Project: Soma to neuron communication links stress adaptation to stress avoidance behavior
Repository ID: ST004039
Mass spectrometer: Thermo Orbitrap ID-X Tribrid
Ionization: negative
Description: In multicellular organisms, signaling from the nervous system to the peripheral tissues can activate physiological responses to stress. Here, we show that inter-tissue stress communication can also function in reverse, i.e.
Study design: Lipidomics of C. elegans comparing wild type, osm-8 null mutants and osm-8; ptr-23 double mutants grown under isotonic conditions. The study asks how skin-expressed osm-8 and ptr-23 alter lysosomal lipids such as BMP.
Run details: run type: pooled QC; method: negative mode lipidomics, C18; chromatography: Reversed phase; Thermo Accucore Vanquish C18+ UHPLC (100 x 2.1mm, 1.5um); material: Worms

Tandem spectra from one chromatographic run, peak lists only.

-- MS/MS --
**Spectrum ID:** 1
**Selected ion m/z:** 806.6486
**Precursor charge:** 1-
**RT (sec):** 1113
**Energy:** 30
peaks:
141.0168|100

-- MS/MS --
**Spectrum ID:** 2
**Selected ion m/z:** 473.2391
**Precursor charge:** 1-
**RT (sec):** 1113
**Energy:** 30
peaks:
59.0139|100
87.0086|32
240.8242|24
312.7251|27

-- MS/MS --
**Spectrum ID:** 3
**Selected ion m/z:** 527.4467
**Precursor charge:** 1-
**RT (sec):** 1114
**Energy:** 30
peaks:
59.0137|12
71.0810|10
79.0205|11
112.8418|10
121.0298|16
435.1547|13
527.4483|100

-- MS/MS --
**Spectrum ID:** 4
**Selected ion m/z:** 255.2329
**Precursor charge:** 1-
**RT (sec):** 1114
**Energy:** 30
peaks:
173.0454|1
255.2326|100

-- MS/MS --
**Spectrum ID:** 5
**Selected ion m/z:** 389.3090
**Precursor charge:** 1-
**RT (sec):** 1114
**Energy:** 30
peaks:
59.0138|100

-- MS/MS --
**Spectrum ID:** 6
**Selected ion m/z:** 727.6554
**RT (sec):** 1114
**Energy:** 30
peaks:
158.9756|3
253.2183|4
254.2195|4
281.2491|4
382.3753|3
423.4045|3
424.4168|5
425.4206|9
436.4152|4
437.4200|9
619.6133|4
631.6278|4
665.6255|10
666.6301|19
667.6376|100
668.6475|5

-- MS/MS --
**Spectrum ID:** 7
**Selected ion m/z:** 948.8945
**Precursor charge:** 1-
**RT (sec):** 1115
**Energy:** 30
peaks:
162.8373|9
168.0433|26
171.9695|8
234.7514|8
254.2485|9
274.0648|8
422.3990|9
438.1827|8
664.6246|100
665.6277|18
742.0291|8
875.7138|45
894.7711|7

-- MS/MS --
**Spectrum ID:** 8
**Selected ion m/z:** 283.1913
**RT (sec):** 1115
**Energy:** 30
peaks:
201.0252|100

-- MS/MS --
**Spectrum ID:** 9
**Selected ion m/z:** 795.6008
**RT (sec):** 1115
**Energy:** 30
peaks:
85.0655|6
100.9334|19
101.9340|5
158.9752|12
159.9760|4
166.0272|4
167.0351|4
181.0510|8
220.0739|24
235.0975|55
303.1604|5
765.5833|100
766.5856|16
780.6065|89
781.6111|16

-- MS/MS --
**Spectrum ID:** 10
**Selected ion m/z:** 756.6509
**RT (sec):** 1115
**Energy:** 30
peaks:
121.0295|44
163.0611|6
241.2165|3
283.2643|87
284.2675|62
284.3048|4
365.3812|4
411.3835|16
454.4294|7
466.4264|6
696.6515|100
697.6548|17

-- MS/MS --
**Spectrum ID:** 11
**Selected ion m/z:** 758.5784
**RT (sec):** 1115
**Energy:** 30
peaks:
121.0293|34
122.0336|19
206.8831|15
303.2314|74
305.2530|16
697.6551|62
698.6638|100

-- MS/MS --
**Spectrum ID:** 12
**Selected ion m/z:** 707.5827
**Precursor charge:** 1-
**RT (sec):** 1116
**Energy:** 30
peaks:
82.0734|98
99.0999|78
158.9740|100

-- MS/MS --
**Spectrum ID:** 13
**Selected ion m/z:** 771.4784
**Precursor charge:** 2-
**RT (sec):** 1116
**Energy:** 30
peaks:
152.9959|13
303.1889|4
303.2330|100
304.2352|19
439.2245|11
440.2284|3

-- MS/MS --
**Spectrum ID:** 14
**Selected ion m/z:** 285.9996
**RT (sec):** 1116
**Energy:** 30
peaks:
59.0137|100
77.0393|17
117.0216|19
236.8506|17

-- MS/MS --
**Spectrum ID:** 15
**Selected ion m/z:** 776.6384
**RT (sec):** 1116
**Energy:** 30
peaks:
116.4384|32
175.6853|28
225.5443|29
237.6572|31
389.2556|40
523.8391|35
716.5974|100

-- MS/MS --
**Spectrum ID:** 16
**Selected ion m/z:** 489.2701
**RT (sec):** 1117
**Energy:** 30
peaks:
59.0140|100
83.0863|47
85.0151|39
97.0657|66
107.0453|52
164.1337|47
356.3416|44
489.2724|61

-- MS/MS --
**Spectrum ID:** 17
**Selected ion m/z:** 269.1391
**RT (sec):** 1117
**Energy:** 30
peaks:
59.0139|100

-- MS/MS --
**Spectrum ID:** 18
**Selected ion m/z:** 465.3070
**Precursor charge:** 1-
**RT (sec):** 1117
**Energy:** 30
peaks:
57.0347|10
59.0139|100
310.8768|10
405.2872|37

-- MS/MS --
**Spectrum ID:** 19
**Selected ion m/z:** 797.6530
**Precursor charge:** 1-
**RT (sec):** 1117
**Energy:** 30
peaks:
100.9341|77
379.3911|45
767.5917|82
782.6074|100

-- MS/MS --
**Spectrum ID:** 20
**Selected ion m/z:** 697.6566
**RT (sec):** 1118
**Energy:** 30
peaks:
100.9337|2
120.9208|2
158.9746|1
241.2182|5
242.2216|3
253.2171|3
254.2200|2
270.2452|2
365.3809|5
366.3819|4
410.4016|2
411.3851|13
412.3882|17
436.4167|2
454.4260|5
455.4282|9
466.4288|5
467.4283|9
649.6553|2
661.6356|2
679.6400|4
697.6543|100

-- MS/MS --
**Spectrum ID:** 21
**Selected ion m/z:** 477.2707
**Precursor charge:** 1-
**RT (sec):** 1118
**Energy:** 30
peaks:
59.0138|100
66.9923|24
113.0607|31

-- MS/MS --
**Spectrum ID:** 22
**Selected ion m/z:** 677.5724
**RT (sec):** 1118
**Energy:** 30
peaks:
71.4886|44
100.9338|100
146.4086|46
160.8366|44
190.5241|42

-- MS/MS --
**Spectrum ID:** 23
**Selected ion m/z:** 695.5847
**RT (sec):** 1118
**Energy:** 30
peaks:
78.8927|6
115.8942|6
223.2070|8
241.2173|11
253.2182|11
283.2659|17
287.1823|7
365.3785|12
392.3875|12
393.3917|20
410.4014|9
411.3835|50
454.4246|19
466.4247|22
540.8404|7
605.6038|10
634.6079|10
635.6177|100

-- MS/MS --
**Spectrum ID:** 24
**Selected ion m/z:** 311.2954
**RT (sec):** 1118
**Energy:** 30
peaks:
114.0605|25
162.9004|31
223.2069|49
267.1974|29
288.3026|26
311.2975|100

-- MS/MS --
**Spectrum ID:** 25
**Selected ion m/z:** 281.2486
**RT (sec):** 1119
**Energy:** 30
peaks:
246.8662|1
281.2485|100

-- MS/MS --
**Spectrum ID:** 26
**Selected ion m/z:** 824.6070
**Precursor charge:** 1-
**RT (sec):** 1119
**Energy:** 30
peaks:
100.9335|100
107.5371|12
120.2645|10
158.9756|84
188.2838|13
270.4893|11
608.7169|12

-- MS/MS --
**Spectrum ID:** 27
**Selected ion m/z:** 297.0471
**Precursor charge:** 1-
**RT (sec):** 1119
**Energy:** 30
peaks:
59.0141|32
121.0289|45
132.8867|32
297.0481|100

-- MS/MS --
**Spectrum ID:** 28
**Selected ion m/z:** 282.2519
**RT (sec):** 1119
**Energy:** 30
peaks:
68.2945|7
82.2786|7
140.9333|9
206.9076|7
282.2518|100

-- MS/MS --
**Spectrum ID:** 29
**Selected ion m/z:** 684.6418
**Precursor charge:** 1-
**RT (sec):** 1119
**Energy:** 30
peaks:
100.9336|27
141.4827|19
625.6211|100

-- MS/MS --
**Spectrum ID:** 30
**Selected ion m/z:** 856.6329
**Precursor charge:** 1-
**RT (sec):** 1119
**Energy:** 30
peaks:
100.9335|100
158.9754|70
619.3099|5
619.4605|5

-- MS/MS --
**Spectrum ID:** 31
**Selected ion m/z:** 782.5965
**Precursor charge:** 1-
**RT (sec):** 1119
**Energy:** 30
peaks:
100.9334|100
101.8819|4
133.8770|4
158.9755|76
284.9568|4
466.1736|4
722.6735|8

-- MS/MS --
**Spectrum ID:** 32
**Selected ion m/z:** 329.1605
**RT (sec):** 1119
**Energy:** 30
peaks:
59.0139|86
87.0091|41
228.9326|30
329.1629|100

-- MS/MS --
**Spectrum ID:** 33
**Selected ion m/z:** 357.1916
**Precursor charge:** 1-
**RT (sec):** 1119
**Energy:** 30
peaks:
59.0139|100
87.0088|50
307.7143|48
357.1956|51

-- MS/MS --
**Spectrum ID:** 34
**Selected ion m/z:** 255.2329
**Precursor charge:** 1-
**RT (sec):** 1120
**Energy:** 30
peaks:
173.0458|1
255.2327|100

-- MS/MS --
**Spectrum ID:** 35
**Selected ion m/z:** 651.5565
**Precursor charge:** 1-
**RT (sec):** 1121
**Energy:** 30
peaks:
87.0090|9
100.9338|11
158.9759|14
182.9985|10
225.2225|27
242.2168|9
254.2483|61
266.2495|15
268.2640|28
286.2747|98
337.3469|89
365.3449|25
382.3682|11
383.3542|40
390.3751|15
408.3831|100
424.3801|12
586.5966|22
592.5873|13
620.6019|36
634.6159|53

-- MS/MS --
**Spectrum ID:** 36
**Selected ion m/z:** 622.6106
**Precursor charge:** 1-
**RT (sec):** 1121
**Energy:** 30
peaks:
158.9763|4
172.9152|3
225.2224|8
286.2760|5
335.3326|14
352.3600|4
353.3439|7
369.6590|3
378.3735|51
379.3716|4
392.3876|4
394.3695|8
399.9352|3
480.3774|3
541.2534|3
574.5945|16
590.5844|16
622.6149|100

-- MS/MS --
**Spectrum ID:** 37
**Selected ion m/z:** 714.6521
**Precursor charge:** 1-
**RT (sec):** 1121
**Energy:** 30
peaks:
100.9337|70
138.1097|36
158.8064|40
655.6329|100

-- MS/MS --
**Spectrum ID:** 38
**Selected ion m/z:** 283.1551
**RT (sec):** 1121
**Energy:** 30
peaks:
201.0246|100

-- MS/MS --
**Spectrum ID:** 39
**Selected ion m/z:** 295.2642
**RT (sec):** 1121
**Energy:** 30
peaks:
85.0686|17
295.2648|100

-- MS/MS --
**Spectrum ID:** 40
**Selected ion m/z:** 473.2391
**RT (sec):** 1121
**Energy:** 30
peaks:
59.0138|100
86.9916|30
142.9419|31
187.0692|29
328.9839|29
416.7726|29

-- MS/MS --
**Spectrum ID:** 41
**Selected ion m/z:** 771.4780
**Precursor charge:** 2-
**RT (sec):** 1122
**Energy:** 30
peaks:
152.9965|15
301.2183|7
303.2334|100
303.2750|8
304.2359|22
305.2487|14
385.6270|6
439.2272|13
720.1542|5
887.5529|4

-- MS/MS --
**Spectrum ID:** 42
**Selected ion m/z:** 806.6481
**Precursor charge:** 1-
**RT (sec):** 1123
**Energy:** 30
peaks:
141.0169|100
664.6251|3

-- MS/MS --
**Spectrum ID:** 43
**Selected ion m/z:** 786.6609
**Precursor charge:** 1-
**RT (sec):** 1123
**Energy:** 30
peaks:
121.0294|100
351.3654|4
422.3992|5
664.6257|82
665.6227|9

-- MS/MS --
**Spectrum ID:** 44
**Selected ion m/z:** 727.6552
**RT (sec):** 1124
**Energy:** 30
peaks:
253.2164|8
254.2198|3
281.2492|4
381.3809|5
382.3776|4
424.4137|8
425.4200|10
436.4156|6
437.4196|10
631.6290|4
649.6285|3
665.6282|6
666.6325|21
667.6398|100

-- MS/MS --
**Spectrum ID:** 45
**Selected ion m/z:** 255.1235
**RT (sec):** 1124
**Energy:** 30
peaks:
173.0453|100

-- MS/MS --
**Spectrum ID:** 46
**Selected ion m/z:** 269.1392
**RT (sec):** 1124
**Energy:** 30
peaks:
59.0138|100

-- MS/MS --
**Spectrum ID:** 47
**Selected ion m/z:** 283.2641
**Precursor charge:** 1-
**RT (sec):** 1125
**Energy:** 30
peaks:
201.0251|1
283.2641|100

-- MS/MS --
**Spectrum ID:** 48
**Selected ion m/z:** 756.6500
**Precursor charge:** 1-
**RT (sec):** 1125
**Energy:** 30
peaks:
121.0293|59
383.3530|11
411.3817|7
426.3930|6
438.3926|5
454.4260|4
466.4263|3
696.6509|100
697.6534|16

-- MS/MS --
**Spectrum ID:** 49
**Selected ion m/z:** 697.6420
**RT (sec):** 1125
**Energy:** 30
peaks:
269.2506|14
281.2503|13
337.3497|15
338.3512|18
366.3808|17
383.3545|40
384.3566|44
393.3921|18
394.3957|21
411.3867|23
412.3874|35
426.3951|24
427.3977|37
439.3983|30
454.4272|14
455.4317|15
467.4306|18
607.6094|10
635.6172|11
636.6227|20
637.6239|100
679.6413|17

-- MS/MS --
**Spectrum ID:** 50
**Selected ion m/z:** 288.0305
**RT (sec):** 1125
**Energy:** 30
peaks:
59.0138|100
185.9625|6
203.9725|11
227.9730|16
228.9805|4

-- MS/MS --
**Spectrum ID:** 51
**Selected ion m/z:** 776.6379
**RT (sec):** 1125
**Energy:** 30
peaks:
124.8927|13
141.0170|100
221.2274|11
716.5996|24

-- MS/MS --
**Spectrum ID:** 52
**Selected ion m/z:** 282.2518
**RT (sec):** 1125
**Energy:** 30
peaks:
70.0142|7
97.8935|7
99.0455|7
154.9084|7
282.2518|100

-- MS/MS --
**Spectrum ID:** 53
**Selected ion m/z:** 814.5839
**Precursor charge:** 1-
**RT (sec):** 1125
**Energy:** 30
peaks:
116.9288|4
140.0118|4
148.9521|22
267.2328|29
281.2493|4
295.2641|100
295.3064|5
339.3269|32
367.3590|8
536.3656|3

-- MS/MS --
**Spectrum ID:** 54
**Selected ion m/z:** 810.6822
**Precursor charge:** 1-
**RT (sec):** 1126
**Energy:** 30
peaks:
87.0087|57
112.9855|100
127.0405|18
145.0501|83

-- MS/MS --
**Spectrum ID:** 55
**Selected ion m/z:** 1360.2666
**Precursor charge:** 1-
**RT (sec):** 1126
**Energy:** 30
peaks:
144.3268|51
167.4578|62
197.6819|47
665.6331|100

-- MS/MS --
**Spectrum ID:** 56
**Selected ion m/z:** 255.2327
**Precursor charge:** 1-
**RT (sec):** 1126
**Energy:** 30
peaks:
173.0454|1
255.2327|100

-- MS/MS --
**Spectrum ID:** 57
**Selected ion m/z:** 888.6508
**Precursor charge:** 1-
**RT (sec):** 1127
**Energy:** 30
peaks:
141.0173|100
602.7393|36
814.6796|50
815.7062|41

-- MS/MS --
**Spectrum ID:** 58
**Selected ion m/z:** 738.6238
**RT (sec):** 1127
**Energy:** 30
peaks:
80.5889|86
152.3885|96
415.8329|100

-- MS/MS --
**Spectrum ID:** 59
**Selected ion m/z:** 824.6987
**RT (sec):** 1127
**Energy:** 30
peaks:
100.9334|100
101.9342|5
158.9753|63

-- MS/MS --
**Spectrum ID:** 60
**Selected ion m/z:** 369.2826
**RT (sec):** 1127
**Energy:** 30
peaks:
59.0139|31
99.0084|22
326.9967|23
369.2865|100

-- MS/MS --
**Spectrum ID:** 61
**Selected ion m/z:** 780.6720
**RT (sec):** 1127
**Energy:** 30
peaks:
83.0252|100
112.9859|70
145.0509|67
169.8132|57
192.0078|53
277.0264|54
457.5529|68
673.1954|62

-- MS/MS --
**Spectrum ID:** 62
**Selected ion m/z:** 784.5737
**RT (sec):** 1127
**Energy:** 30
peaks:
148.9527|100
194.7935|61
228.9318|59
253.2575|61
550.1725|66
645.0840|67

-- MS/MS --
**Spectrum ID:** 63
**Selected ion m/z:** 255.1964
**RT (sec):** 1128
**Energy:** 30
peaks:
173.0459|9
255.1985|100
